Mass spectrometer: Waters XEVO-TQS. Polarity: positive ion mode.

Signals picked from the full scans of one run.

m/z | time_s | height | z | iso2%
347.170 | 13 | 9.5e6 | - | -
472.500 | 15 | 1.0e7 | - | -
366.012 | 19 | 1.0e7 | - | -
472.563 | 27 | 9.3e6 | - | -
347.296 | 27 | 9.0e6 | - | -
346.918 | 27 | 8.7e6 | - | -
348.557 | 29 | 1.0e7 | - | -
407.789 | 31 | 9.5e6 | - | -
331.417 | 31 | 8.9e6 | - | -
472.059 | 33 | 9.5e6 | - | -
373.699 | 37 | 1.0e7 | - | -
472.374 | 41 | 9.7e6 | - | -
472.437 | 41 | 9.5e6 | - | -
173.048 | 47 | 4.0e7 | - | -
172.985 | 47 | 3.5e7 | - | -
172.670 | 47 | 3.4e7 | - | -
172.733 | 47 | 3.3e7 | - | -
173.174 | 47 | 2.9e7 | - | -
173.237 | 47 | 2.7e7 | - | -
140.148 | 47 | 2.0e7 | - | -
139.959 | 47 | 2.0e7 | - | -
140.022 | 47 | 1.9e7 | - | -
203.993 | 47 | 1.9e7 | - | -
140.085 | 47 | 1.8e7 | - | -
139.896 | 47 | 1.8e7 | - | -
139.644 | 47 | 1.7e7 | - | -
139.770 | 47 | 1.7e7 | - | -
139.833 | 47 | 1.7e7 | - | -
140.211 | 47 | 1.7e7 | - | -
139.581 | 47 | 1.6e7 | - | -
139.707 | 47 | 1.5e7 | - | -
144.686 | 49 | 1.7e7 | - | -
144.623 | 49 | 1.5e7 | - | -
144.497 | 49 | 1.3e7 | - | -
459.772 | 51 | 1.3e8 | 2 | -
487.748 | 51 | 1.1e8 | - | -
459.835 | 51 | 9.0e7 | - | -
459.898 | 51 | 7.0e7 | - | -
459.961 | 51 | 5.9e7 | - | -
460.024 | 51 | 5.9e7 | - | -
460.087 | 51 | 5.8e7 | - | -
460.213 | 51 | 5.6e7 | - | -
460.150 | 51 | 5.6e7 | - | -
318.120 | 57 | 8.9e6 | - | -
113.929 | 59 | 1.5e7 | - | -
114.055 | 59 | 1.3e7 | - | -
113.992 | 59 | 1.3e7 | - | -
114.181 | 59 | 1.1e7 | - | -
114.244 | 61 | 1.0e7 | - | -
359.521 | 63 | 1.6e7 | - | -
269.219 | 65 | 1.0e7 | - | -
144.560 | 67 | 1.4e7 | - | -
269.093 | 67 | 9.6e6 | - | -
269.282 | 69 | 1.0e7 | - | -
112.794 | 71 | 1.6e7 | - | -
112.857 | 71 | 1.6e7 | - | -
112.731 | 71 | 1.5e7 | - | -
112.920 | 71 | 1.5e7 | - | -
113.046 | 71 | 1.4e7 | - | -
112.668 | 71 | 1.3e7 | - | -
113.109 | 71 | 1.3e7 | - | -
112.605 | 71 | 1.3e7 | - | -
112.983 | 71 | 1.2e7 | - | -
269.156 | 71 | 1.0e7 | - | -
366.201 | 73 | 1.0e7 | - | -
472.374 | 73 | 9.7e6 | - | -
96.974 | 75 | 1.3e7 | - | -
402.811 | 75 | 1.1e7 | - | -
408.230 | 75 | 9.9e6 | - | -
327.636 | 75 | 9.4e6 | - | -
96.091 | 77 | 5.8e7 | - | -
96.028 | 77 | 5.6e7 | - | -
96.154 | 77 | 5.6e7 | - | -
95.965 | 77 | 5.2e7 | - | -
96.217 | 77 | 5.2e7 | - | -
95.902 | 77 | 5.1e7 | - | -
95.839 | 77 | 4.9e7 | - | -
95.713 | 77 | 4.8e7 | - | -
95.776 | 77 | 4.8e7 | - | -
96.280 | 77 | 4.6e7 | - | -
95.650 | 77 | 4.3e7 | - | -
95.587 | 77 | 3.6e7 | - | -
96.343 | 77 | 3.4e7 | - | -
95.524 | 77 | 2.5e7 | - | -
114.118 | 77 | 1.2e7 | - | -
325.682 | 81 | 1.2e7 | - | -
367.020 | 83 | 1.3e7 | - | -
367.272 | 83 | 1.1e7 | - | -
366.453 | 87 | 1.6e7 | - | -
366.642 | 87 | 1.5e7 | - | -
366.768 | 87 | 1.3e7 | - | -
461.537 | 87 | 1.1e7 | - | -
367.209 | 89 | 1.2e7 | - | -
366.516 | 91 | 1.5e7 | - | -
366.894 | 93 | 1.3e7 | - | -
485.669 | 95 | 4.2e7 | - | -
457.630 | 97 | 3.6e7 | - | -
366.579 | 99 | 1.6e7 | - | -
367.083 | 99 | 1.3e7 | - | -
239.600 | 101 | 1.4e7 | - | -
211.807 | 103 | 1.6e7 | - | -
212.501 | 103 | 1.4e7 | - | -
141.157 | 105 | 5.9e7 | - | -
141.094 | 105 | 5.8e7 | - | -
140.968 | 105 | 5.8e7 | - | -
141.220 | 105 | 5.8e7 | - | -
140.779 | 105 | 5.6e7 | - | -
140.716 | 105 | 5.6e7 | - | -
141.031 | 105 | 5.6e7 | - | -
140.842 | 105 | 5.3e7 | - | -
141.283 | 105 | 5.2e7 | - | -
140.653 | 105 | 5.1e7 | - | -
140.590 | 105 | 5.0e7 | - | -
140.905 | 105 | 5.0e7 | - | -
140.526 | 105 | 4.0e7 | - | -
141.346 | 105 | 3.5e7 | - | -
123.005 | 105 | 2.9e7 | - | -
122.879 | 105 | 2.7e7 | - | -
137.123 | 107 | 8.5e7 | - | -
137.249 | 107 | 8.5e7 | - | -
136.997 | 107 | 8.4e7 | - | -
137.060 | 107 | 8.3e7 | - | -
137.186 | 107 | 8.2e7 | - | -
136.745 | 107 | 8.1e7 | - | -
136.871 | 107 | 8.1e7 | - | -
136.934 | 107 | 8.1e7 | - | -
136.808 | 107 | 7.8e7 | - | -
136.682 | 107 | 7.4e7 | - | -
137.312 | 107 | 7.3e7 | - | -
136.619 | 107 | 6.7e7 | - | -
136.556 | 107 | 5.8e7 | - | -
155.086 | 107 | 5.7e7 | - | -
155.149 | 107 | 5.4e7 | - | -
155.212 | 107 | 5.3e7 | - | -
155.275 | 107 | 5.2e7 | - | -
155.023 | 107 | 5.1e7 | - | -
154.771 | 107 | 4.7e7 | - | -
154.707 | 107 | 4.7e7 | - | -
136.493 | 107 | 3.2e7 | - | -
240.671 | 107 | 2.7e7 | - | -
137.438 | 107 | 2.0e7 | - | -
345.658 | 107 | 1.5e7 | - | -
154.960 | 109 | 5.6e7 | - | -
154.897 | 109 | 5.3e7 | - | -
137.375 | 109 | 4.5e7 | - | -
155.338 | 109 | 4.5e7 | - | -
154.644 | 109 | 4.3e7 | - | -
154.518 | 109 | 2.9e7 | - | -
155.401 | 109 | 2.7e7 | - | -
366.705 | 109 | 1.3e7 | - | -
241.553 | 109 | 1.3e7 | - | -
269.156 | 109 | 1.2e7 | - | -
240.482 | 111 | 9.2e7 | - | -
211.870 | 113 | 1.7e7 | - | -
267.643 | 113 | 1.5e7 | - | -
346.666 | 113 | 1.3e7 | - | -
461.474 | 117 | 1.4e7 | - | -
359.521 | 119 | 1.4e7 | - | -
228.319 | 119 | 1.4e7 | - | -
198.762 | 123 | 2.5e7 | - | -
199.392 | 123 | 1.8e7 | - | -
212.438 | 123 | 1.8e7 | - | -
198.573 | 123 | 1.7e7 | - | -
211.933 | 123 | 1.6e7 | - | -
212.375 | 125 | 1.7e7 | - | -
137.438 | 129 | 5.0e7 | - | -
136.808 | 131 | 1.3e8 | - | -
136.745 | 131 | 1.3e8 | - | -
136.682 | 131 | 1.3e8 | - | -
184.833 | 131 | 1.3e8 | - | -
137.312 | 131 | 1.3e8 | - | -
155.338 | 131 | 1.2e8 | - | -
136.619 | 131 | 1.2e8 | - | -
184.707 | 131 | 1.2e8 | - | -
184.644 | 131 | 1.1e8 | - | -
136.556 | 131 | 1.1e8 | - | -
137.375 | 131 | 9.4e7 | - | -
155.401 | 131 | 7.9e7 | - | -
184.518 | 131 | 7.7e7 | - | -
136.493 | 131 | 6.8e7 | - | -
239.663 | 131 | 4.8e7 | - | -
166.997 | 131 | 3.9e7 | - | -
166.808 | 131 | 3.8e7 | - | -
166.871 | 131 | 3.8e7 | - | -
167.061 | 131 | 3.7e7 | - | -
167.250 | 131 | 3.6e7 | - | -
167.313 | 131 | 3.2e7 | - | -
184.455 | 131 | 2.4e7 | - | -
156.094 | 131 | 1.9e7 | - | -
186.220 | 131 | 1.9e7 | - | -
154.644 | 133 | 1.3e8 | - | -
185.275 | 133 | 1.3e8 | - | -
154.834 | 133 | 1.3e8 | - | -
184.770 | 133 | 1.3e8 | - | -
154.581 | 133 | 1.3e8 | - | -
185.338 | 133 | 1.2e8 | - | -
184.581 | 133 | 9.8e7 | - | -
185.401 | 133 | 9.4e7 | 2 | -
167.124 | 133 | 3.7e7 | - | -
167.187 | 133 | 3.7e7 | - | -
